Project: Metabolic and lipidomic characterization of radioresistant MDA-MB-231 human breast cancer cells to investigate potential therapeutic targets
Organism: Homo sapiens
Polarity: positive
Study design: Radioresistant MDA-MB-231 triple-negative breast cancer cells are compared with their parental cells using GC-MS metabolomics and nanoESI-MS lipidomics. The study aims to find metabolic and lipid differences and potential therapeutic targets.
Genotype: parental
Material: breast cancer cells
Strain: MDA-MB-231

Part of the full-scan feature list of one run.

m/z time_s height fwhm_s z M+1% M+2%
611.9 25 2.3e4 3 - - -
533.2 25 1.8e4 4 1 55 -
730.6 25 1.8e4 6 - - -
608.4 25 1.7e4 1 - - -
734.7 26 3.2e4 3 1 73 -
818.2 26 3.0e4 1 - - -
810.7 26 2.7e4 2 - - -
564.2 26 2.7e4 5 - - -
849.3 26 2.5e4 1 - - -
768.5 26 2.3e4 4 - - -
703.8 26 2.0e4 2 - - -
1038.2 26 1.8e4 8 - - -
1071.2 26 1.7e4 4 1 94 -
817.0 26 2.8e4 16 - - -
776.5 26 1.9e4 3 - - -
685.8 26 1.6e4 2 - - -
1041.2 26 1.6e4 2 - - -
823.6 26 1.6e4 3 - - -
1008.8 26 2.6e4 5 - - -
720.1 26 2.4e4 1 1 68 -
593.9 26 2.2e4 4 - - -
826.1 26 1.9e4 1 - - -
783.6 26 2.4e4 6 - - -
747.5 26 1.6e4 3 - - -
733.9 26 2.7e4 2 - - -
706.5 26 2.5e4 6 1 57 -
598.1 26 2.5e4 3 - - -
815.0 26 2.2e4 9 - - -
809.8 26 2.1e4 9 - - -
825.2 26 2.0e4 7 - - -
641.1 26 2.0e4 4 - - -
1194.5 26 1.8e4 1 - - -
748.5 26 1.9e4 5 - - -
614.8 26 1.8e4 1 - - -
811.5 26 1.7e4 7 - - -
612.8 26 1.6e4 2 1 61 -
703.5 26 2.9e4 0 - - -
733.3 26 2.9e4 2 - - -
762.3 26 2.8e4 14 - - -
719.4 26 1.9e4 3 - - -
